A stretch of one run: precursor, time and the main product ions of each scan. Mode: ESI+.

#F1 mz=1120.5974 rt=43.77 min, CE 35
881.6348 14
890.2974 78
990.0603 100
1020.4114 13
1057.8743 32
1082.7150 17

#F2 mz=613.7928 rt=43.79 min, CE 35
356.9717 70
585.0237 52
596.3862 100

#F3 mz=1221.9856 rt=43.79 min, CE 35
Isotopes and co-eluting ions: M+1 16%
766.3578 11
778.0405 13
866.2028 24
878.2145 7
890.0658 24
970.3519 18
979.1942 13
990.0468 25
990.8453 14
1090.1106 100

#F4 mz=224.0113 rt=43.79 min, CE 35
126.0032 1
164.8849 2
178.0504 4
180.0887 2
182.8931 100
192.8852 3
206.1690 7
207.2120 37
208.0772 3

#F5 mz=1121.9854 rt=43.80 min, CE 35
666.3022 6
766.6226 7
778.0903 35
779.0668 10
878.1595 41
890.2073 18
891.0229 13
970.3126 7
990.1904 100
991.2620 21

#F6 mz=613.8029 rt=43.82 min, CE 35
260.0241 86
266.8057 38
356.0448 42
497.9114 65
509.9391 28
515.2203 38
539.2535 100
595.2071 16
596.1433 97
603.2053 28

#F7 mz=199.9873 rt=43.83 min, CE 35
122.1316 1
158.8431 100
182.0066 5

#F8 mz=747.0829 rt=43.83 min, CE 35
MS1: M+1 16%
651.0654 44
710.9184 100
728.9249 71
735.7811 51
738.2997 58

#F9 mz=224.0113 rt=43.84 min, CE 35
164.0584 3
175.2051 2
177.9411 1
182.9803 100
193.0447 5
196.1215 1
200.9506 6
206.1125 2
207.0590 41
208.0269 3

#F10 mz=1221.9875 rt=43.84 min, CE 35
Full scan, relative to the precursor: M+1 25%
443.0165 15
766.0941 10
877.9587 14
889.7130 10
978.1451 21
989.9833 54
991.1848 24
1090.0615 100
1091.0292 17
1168.5765 12

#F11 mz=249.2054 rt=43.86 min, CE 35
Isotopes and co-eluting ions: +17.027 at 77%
116.8784 9
158.9494 2
172.9304 100
174.8539 12
191.1157 2
193.1034 4
220.8399 1
231.0384 8

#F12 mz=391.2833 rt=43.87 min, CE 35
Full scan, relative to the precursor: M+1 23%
148.9345 100
149.9508 55
166.9089 77
260.7494 33
261.7610 11
278.8623 40
280.0618 75
351.0120 12
369.4270 12
374.2383 34

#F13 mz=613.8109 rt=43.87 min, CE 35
353.3163 41
517.5209 35
559.5334 34
568.0613 26
574.4699 62
583.3467 27
586.7186 33
595.1266 39
596.4933 24
600.7758 100

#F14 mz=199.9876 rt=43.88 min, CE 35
95.0083 2
95.9284 1
98.1347 2
115.1272 1
120.8631 1
130.0175 1
154.9904 1
158.0280 3
158.9425 100
164.0133 4

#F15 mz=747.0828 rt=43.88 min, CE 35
532.5508 49
554.8809 40
656.3559 100
703.9363 36
733.7186 49

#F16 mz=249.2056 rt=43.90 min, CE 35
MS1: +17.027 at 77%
100.9374 6
114.9180 27
132.8748 2
160.8610 1
172.9698 100
174.9390 16
193.1871 3
207.9893 3
221.1805 2
231.0827 9

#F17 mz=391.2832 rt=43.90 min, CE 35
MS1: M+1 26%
120.9181 12
148.9920 100
150.0744 52
166.8485 57
167.8530 11
260.1102 9
278.9792 47
279.9496 99
341.3360 7
351.0553 9

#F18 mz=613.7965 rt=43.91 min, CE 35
497.0463 75
550.7274 47
568.3015 25
569.5508 37
571.0953 77
572.8613 68
582.9291 66
593.8636 45
595.1808 100
595.9940 45

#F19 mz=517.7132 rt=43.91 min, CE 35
337.1727 50
440.8115 37
499.4659 39
509.3207 100

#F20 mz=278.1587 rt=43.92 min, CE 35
148.8803 22
167.0296 13
204.8803 100
231.0901 3
237.2586 2
238.0034 4
242.9957 3
251.0949 3
252.1053 3
261.2146 13

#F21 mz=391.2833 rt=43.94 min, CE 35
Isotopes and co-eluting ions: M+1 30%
148.9917 100
168.1396 8
252.2206 7
259.9754 5
260.8183 52
279.2206 24
289.0804 41
374.0193 20

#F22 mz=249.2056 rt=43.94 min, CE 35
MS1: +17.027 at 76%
83.0518 3
116.1271 2
167.1212 3
172.9312 100
174.9330 18
193.2449 18
203.0208 17
207.9696 4
231.0687 12
246.8348 5

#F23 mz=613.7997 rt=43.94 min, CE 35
227.8140 45
473.4634 13
516.9387 42
542.1866 96
573.1715 22
596.1915 100
598.8807 20
605.2471 63
611.3416 42

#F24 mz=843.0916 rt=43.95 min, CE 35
728.7134 71
805.9860 21
824.5654 100
825.1998 39

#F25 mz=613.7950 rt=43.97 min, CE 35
174.0485 47
466.3481 100

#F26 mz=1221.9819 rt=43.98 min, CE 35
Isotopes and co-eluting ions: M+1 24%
778.1435 9
878.1094 23
879.1370 15
889.9824 9
978.1176 25
980.5005 9
989.9316 54
991.0850 10
1090.0742 100
1091.0939 36

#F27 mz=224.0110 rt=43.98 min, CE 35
168.1123 3
174.1857 4
182.9763 100
193.0888 3
197.1604 2
200.7746 7
203.0371 7
207.0968 39
208.0536 2

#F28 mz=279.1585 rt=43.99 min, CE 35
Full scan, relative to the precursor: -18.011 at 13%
149.1622 8
166.9940 11
203.1230 3
204.8504 100
215.0833 3
233.0716 2
237.9725 6
243.1566 7
251.2325 3
260.8194 5

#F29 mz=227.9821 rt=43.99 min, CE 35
165.9635 2
168.8716 1
171.9520 2
184.8224 1
186.9119 100
200.1576 3
207.0716 6
209.1192 6
210.1351 7
211.1791 3

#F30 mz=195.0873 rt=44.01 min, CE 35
89.0074 1
106.9186 1
135.0935 1
138.0775 100
151.1537 7
154.0054 5
177.1317 13

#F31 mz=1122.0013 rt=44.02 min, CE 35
358.2831 8
765.9533 6
778.0536 13
789.9453 6
878.2484 12
879.3083 6
890.0742 57
989.5835 12
990.2288 100
990.9991 20

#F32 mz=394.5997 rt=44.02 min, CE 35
150.9668 65
312.9436 55
330.6589 48
339.0670 36
348.4056 59
354.0411 29
357.9423 30
369.2055 44
376.3719 64
377.2875 100

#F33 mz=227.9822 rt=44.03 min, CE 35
84.8776 1
121.0386 5
169.1812 5
177.9523 6
186.8615 100
207.1069 2
209.0600 10
210.1163 13
210.9122 8

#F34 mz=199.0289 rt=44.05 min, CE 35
83.0296 10
84.0029 5
92.9976 6
94.9428 8
100.0066 6
111.1333 9
127.9897 4
135.0575 7
157.8876 100
181.1017 36

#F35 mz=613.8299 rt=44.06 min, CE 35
295.1941 8
357.3912 26
371.0656 10
558.1929 14
567.9807 14
569.4326 24
586.0463 51
587.6791 21
592.5489 100
594.9897 34

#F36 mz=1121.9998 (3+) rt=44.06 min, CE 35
878.1478 4
990.0466 13
1885.7693 7
1916.2389 11
1931.1272 15
1951.1373 4
1955.1174 9
1973.0383 28
1988.2698 6
1998.1754 100

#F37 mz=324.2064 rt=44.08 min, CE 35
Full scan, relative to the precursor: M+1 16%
212.1135 4
268.2151 100

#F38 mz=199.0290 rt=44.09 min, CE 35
67.0206 3
71.9674 7
96.9102 5
100.0814 3
110.9041 7
120.9513 3
125.1459 3
157.9408 100
162.9777 6
181.1306 15

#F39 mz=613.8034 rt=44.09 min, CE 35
450.1567 66
517.2635 80
518.0726 37
543.1959 9
567.7256 38
570.1249 15
577.3015 39
595.0375 48
596.4161 21
604.7418 100

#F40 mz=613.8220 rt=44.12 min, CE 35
394.5223 27
489.4689 18
604.6410 46
605.8054 100

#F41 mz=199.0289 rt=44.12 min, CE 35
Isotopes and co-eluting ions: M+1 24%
80.9201 6
97.0683 12
99.9957 4
106.9174 14
120.9614 4
154.1543 6
157.8621 100
163.1093 5
171.1916 4
181.0049 26

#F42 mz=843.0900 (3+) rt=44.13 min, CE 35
1902.9283 40
1937.9169 22
1939.5359 15
1951.2048 26
1954.5707 19
1957.0007 16
1967.1913 31
1974.5188 100
1985.9519 33
1992.0157 16

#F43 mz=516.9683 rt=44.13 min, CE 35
311.2685 51
319.1069 38
407.0698 57
418.3922 84
419.1656 68
478.4131 100
499.9870 39

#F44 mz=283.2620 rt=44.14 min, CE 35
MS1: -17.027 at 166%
123.0197 7
134.9813 7
163.1163 11
177.2159 11
194.9975 10
241.0786 17
241.9380 10
243.1509 16
247.2302 19
265.1850 100

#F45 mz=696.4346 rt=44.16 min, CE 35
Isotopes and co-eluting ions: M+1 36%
415.1339 18
594.4510 14
635.0685 8
678.3387 14
679.2264 100

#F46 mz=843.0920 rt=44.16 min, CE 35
616.4185 24
658.3707 16
786.4592 100
799.8322 29
816.7855 14
824.5030 25

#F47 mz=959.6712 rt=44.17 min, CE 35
593.1405 38
633.0229 21
941.6470 100

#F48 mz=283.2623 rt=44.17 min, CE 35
139.0331 5
154.9537 4
177.0644 7
241.2679 16
242.0846 4
242.9929 20
247.0884 30
262.9551 6
265.1241 100
266.0807 6

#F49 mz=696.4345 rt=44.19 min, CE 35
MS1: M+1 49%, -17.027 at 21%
221.2750 2
353.3291 6
561.5789 1
572.9473 6
635.4579 2
646.6526 2
659.5554 4
668.6322 2
677.7432 2
679.3006 100

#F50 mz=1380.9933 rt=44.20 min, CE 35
1295.2325 100

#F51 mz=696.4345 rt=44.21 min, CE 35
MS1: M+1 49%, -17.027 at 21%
264.7138 11
309.9857 14
352.9348 19
353.8388 14
447.3500 5
651.0034 12
653.8878 6
678.7372 10
680.2186 100
680.8626 7

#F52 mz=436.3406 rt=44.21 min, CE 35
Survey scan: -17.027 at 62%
237.1929 13
287.2513 4
358.1155 3
373.1435 6
383.0273 6
391.1026 100
400.3797 7
417.2443 3
418.2697 4
419.1304 4

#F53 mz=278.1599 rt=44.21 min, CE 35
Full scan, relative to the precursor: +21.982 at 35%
128.8932 9
141.0328 18
204.0720 10
207.1142 23
214.9842 31
228.9067 14
231.8445 28
236.0817 100
260.0009 71
260.8454 24

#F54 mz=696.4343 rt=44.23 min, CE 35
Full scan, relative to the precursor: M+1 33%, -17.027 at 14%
353.0739 7
397.1987 9
441.1664 5
485.1215 3
529.3743 4
547.6752 3
591.3229 3
621.4609 2
652.8594 4
679.2677 100

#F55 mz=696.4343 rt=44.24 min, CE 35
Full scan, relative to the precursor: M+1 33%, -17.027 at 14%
448.4788 37
539.2358 20
542.2950 16
553.2109 48
672.2372 65
679.6535 100
680.3431 93

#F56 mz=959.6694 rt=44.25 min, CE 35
756.1691 94
915.3333 100
923.9005 100

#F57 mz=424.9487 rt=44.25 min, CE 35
242.2953 22
249.7949 80
331.2379 38
388.8709 50
392.1666 39
396.9351 75
399.8393 100
406.2624 21
407.0459 75
410.2941 22

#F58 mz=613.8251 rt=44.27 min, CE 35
162.9026 15
166.0600 11
410.3774 100
521.8302 73
556.5659 7
567.0023 40
586.9683 11
595.5682 42
596.4369 30

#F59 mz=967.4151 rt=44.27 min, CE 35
724.6574 59
844.7444 72
939.1751 100
949.3213 47

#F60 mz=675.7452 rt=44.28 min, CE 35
579.1359 62
605.7200 75
652.4986 86
658.3384 100

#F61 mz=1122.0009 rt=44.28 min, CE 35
678.1888 9
766.1293 12
778.1548 19
850.3435 10
878.0634 50
879.0175 11
890.1283 49
891.2484 13
990.0636 100
991.0979 35

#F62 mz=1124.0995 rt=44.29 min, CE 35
779.9736 100
881.1820 77
962.1666 14
992.1124 49
1011.4297 25
1050.4419 63
1098.2955 89

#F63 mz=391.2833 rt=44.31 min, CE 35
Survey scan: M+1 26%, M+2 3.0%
149.0290 100
149.9769 71
166.9099 26
167.8598 19
239.2813 19
279.1072 34
279.9133 46
351.0341 14
373.9941 33
375.2013 17

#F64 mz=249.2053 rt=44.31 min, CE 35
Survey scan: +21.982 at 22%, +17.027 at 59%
101.0539 3
116.8583 7
122.9942 2
134.9644 2
173.0166 100
175.1274 4
205.2626 3
208.0216 4
231.2111 3
232.1677 2

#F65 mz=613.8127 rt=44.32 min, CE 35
297.2975 75
356.9058 51
555.4059 18
566.9273 35
570.8599 17
574.8384 67
585.1457 100
595.0060 74
596.2220 68
598.6313 81

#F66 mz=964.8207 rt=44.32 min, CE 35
834.0742 100
921.1151 65
947.4647 58

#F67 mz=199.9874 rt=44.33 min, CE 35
98.0062 3
99.9599 2
107.9945 1
112.0725 1
158.1323 8
158.8550 100
176.8184 2
178.9257 2
181.1695 1
182.1851 4

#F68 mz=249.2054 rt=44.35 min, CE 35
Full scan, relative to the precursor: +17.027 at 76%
114.8673 23
172.9516 100
174.9919 8
191.0373 3
192.9407 2
221.1018 1
229.1367 2
230.9827 11

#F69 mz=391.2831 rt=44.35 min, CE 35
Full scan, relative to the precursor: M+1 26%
149.0198 100
150.0423 39
167.0651 18
167.8597 13
261.7394 35
278.9384 57
279.8827 45
325.2084 9
346.3333 17
348.8568 18

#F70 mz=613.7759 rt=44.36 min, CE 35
280.9344 42
433.0051 62
452.9247 100
483.4647 66
523.3746 85
543.9446 54
569.2143 57
570.7272 64
573.1782 91
575.6708 55

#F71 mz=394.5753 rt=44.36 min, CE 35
148.8430 17
234.9452 36
292.9015 17
330.7504 19
339.2174 23
341.0009 47
349.1057 55
376.0372 52
376.7206 100
377.4043 77

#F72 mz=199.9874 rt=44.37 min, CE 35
82.0303 1
98.0437 2
122.1349 1
128.0081 2
158.8775 100
182.1360 3
190.9891 1

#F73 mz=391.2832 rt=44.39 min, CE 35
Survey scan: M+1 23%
149.0193 100
150.0860 68
166.9367 24
167.8377 61
257.9798 13
278.9608 48
279.9773 79
350.9558 18
374.0179 23
374.9987 16

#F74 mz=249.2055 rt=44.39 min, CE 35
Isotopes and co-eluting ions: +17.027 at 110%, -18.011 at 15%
114.9220 34
116.8441 14
155.1171 1
172.9876 100
193.1731 2
194.0322 2
202.9280 5
206.9788 4
208.0102 2
231.1401 9

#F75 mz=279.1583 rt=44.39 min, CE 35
148.9356 18
161.0545 5
166.8591 12
204.2460 5
204.9642 100
221.2697 5
223.1172 6
237.0993 4
244.0899 3
261.2667 5

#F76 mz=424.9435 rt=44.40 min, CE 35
185.9014 14
225.2478 16
276.7292 18
322.9942 18
343.2462 14
352.2551 34
379.2542 61
406.1974 69
407.0718 100
409.8997 20

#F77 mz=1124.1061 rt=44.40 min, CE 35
474.5347 15
891.9962 100
972.3779 27
992.4980 18
1031.9689 11

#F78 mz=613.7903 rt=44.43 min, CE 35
299.9657 98
330.0594 99
473.0028 68
555.8685 100
577.2816 37

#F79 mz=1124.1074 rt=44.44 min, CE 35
526.9354 72
680.2419 61
792.1893 65
877.8597 42
992.1537 100
1079.9008 55
1086.2297 55

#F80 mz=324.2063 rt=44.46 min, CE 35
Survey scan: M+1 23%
211.9846 3
268.1703 100

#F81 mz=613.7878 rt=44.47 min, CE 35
442.1392 41
471.1816 22
474.3761 23
506.9739 46
541.7461 72
577.3480 29
595.2900 23
596.1685 100
604.8658 66
610.7936 23

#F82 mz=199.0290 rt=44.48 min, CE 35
83.0858 11
92.9847 3
107.0882 6
110.0255 3
110.9930 13
120.9027 6
138.9245 4
153.1753 3
157.9303 100
180.9911 26

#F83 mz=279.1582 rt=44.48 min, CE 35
149.0537 65
156.0444 12
167.0833 100
176.0217 25
203.8541 15
219.8626 12
233.9855 21
238.0352 42
251.1352 40
261.0494 31

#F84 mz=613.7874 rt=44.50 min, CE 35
531.9223 35
554.7142 100
569.0253 45
586.2121 24
586.8254 82
595.3804 90

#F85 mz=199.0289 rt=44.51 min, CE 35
69.0088 7
97.0454 7
99.9874 8
106.9205 8
110.9145 12
121.1495 5
123.1395 3
124.9861 4
157.9967 100
181.1363 12

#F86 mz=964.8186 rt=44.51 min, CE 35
923.4774 36
928.8002 100
947.3879 33
955.6575 99

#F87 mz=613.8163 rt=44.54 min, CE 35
360.3264 71
562.2067 100
593.4127 58
595.2884 83

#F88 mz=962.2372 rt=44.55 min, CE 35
541.4518 15
645.6351 21
914.9382 25
944.1711 100
947.9838 35

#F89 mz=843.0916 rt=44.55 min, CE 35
511.4818 12
686.6354 64
760.0242 100
797.2794 12

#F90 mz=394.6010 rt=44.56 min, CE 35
179.1981 94
187.0479 100
260.3029 68
277.3106 90
339.2336 83
349.0844 58
377.1272 84

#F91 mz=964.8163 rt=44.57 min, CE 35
460.9969 100
705.6573 44
918.7206 41
949.0798 24

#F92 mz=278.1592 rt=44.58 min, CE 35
117.0665 3
125.1675 3
149.0461 23
195.9065 10
203.0652 4
204.8622 100
223.2061 4
243.1780 3
255.7993 6
261.2935 10

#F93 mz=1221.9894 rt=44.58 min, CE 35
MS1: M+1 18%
565.8962 11
666.0030 7
765.9802 23
778.0765 14
877.9845 31
890.0948 14
979.1364 8
980.0544 8
990.0291 45
1090.0106 100

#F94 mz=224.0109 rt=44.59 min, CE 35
154.9158 1
177.9547 1
182.8803 100
196.0104 2
200.9514 4
202.7578 2
206.1545 4
207.1171 33

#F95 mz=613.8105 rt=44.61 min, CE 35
522.9753 7
548.8346 10
559.3880 10
574.7658 11
595.0862 100
599.9039 16

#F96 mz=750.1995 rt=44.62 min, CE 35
370.9698 40
646.9227 22
677.8785 58
684.0972 100
692.8981 18
708.3327 46
713.9145 35
732.3670 36
743.7393 24

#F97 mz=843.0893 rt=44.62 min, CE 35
784.7642 47
796.8818 100
806.9218 40
816.0149 41
825.3461 46

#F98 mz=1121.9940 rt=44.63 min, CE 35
453.8913 5
666.1002 8
778.0100 17
878.0536 27
879.1464 9
890.1072 38
970.3030 8
971.0695 5
990.0226 100
991.0637 8

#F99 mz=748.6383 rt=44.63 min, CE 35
242.2967 38
587.9338 26
643.6451 100
648.1295 36
650.6246 28
720.8141 59
725.6895 73
729.9620 34
731.0695 46
732.8449 27

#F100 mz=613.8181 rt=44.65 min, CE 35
547.1625 97
553.8337 100
575.6819 47
596.3003 48

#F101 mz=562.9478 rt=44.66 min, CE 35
253.9957 15
470.6666 52
509.0844 42
519.1360 24
526.7165 100
531.1328 37
545.1746 33
547.9833 15
561.2111 27

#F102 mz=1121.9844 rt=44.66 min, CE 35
678.0891 5
778.1219 8
866.1544 4
870.1986 5
878.2091 21
879.5796 4
890.1622 43
891.1317 9
970.0151 7
990.0062 100

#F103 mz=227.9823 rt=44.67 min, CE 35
134.8941 2
140.9495 2
150.1465 2
164.0520 3
169.0380 3
184.9465 4
186.9628 100
200.1030 3
209.0754 5
210.1189 20

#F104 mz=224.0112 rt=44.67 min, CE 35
125.1579 1
159.1624 2
177.9835 4
180.1061 2
182.8976 100
200.8540 7
206.1404 6
207.1027 30

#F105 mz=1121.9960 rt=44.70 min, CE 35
758.3628 14
766.0826 6
778.0346 12
790.0212 18
878.0231 26
879.0184 7
890.1238 13
891.0424 7
990.0544 100
991.1570 23

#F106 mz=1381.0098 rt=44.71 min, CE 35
489.3963 85
1005.3828 100
1353.4648 58

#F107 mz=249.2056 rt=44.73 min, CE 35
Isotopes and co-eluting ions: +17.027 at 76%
114.8659 22
116.9251 9
155.9839 2
172.9986 100
174.9902 10
191.0887 3
203.2496 3
205.1502 5
206.8360 2
231.0815 8

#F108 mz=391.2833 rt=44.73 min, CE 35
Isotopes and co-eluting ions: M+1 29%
149.0429 100
150.0439 30
167.1119 47
167.9571 20
260.2874 18
278.9753 34
280.0559 77
335.3902 9
369.0500 21
374.3572 31

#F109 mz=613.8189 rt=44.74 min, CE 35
517.1664 30
590.4512 91
596.3245 100
596.9813 47
604.4296 47

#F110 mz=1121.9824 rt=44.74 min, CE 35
666.2115 8
667.1023 5
702.3823 3
767.4260 5
778.2646 22
877.9956 18
890.0590 16
891.0323 5
989.9722 100
1095.2914 11

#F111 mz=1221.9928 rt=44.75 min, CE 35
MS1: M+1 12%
567.1257 19
766.2514 18
878.1543 100
890.5325 58
891.3080 18
977.9613 64
989.8932 74
990.9712 21
1069.9508 25
1090.1787 94

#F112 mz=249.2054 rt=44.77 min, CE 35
100.9488 7
116.8530 9
132.9835 3
172.9005 100
174.7853 8
190.9582 2
203.0883 4
206.9999 2
207.8966 2
230.9052 13

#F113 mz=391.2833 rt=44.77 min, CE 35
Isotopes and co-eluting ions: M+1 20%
149.0262 81
149.9888 50
166.9495 100
169.0806 12
249.1360 14
260.8557 22
279.0061 68
280.1218 72
357.1530 11
375.2235 17

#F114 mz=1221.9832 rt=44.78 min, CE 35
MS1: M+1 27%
646.0689 12
778.1257 12
878.0404 18
890.1700 17
978.1049 22
979.1023 17
990.0441 36
1089.9802 100
1091.0337 14
1221.9868 77

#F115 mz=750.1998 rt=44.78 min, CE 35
703.6375 61
735.0740 100

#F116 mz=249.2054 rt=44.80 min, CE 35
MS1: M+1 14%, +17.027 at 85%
116.9975 13
134.9439 6
158.9718 6
172.8932 100
185.1205 14
189.0290 6
203.1620 4
231.1981 6
239.9913 13

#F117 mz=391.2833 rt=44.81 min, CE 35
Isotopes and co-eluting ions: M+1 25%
148.9351 100
150.0030 60
166.8571 85
167.9750 26
261.7850 34
278.7584 26
280.0676 54
296.9229 15
329.2404 25
374.1556 31

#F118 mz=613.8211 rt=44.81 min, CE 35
439.3406 96
506.8267 27
599.8252 100

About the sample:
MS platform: LTQ-FT (Thermo Fisher Scientific)
Run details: blank or medium control
Dataset: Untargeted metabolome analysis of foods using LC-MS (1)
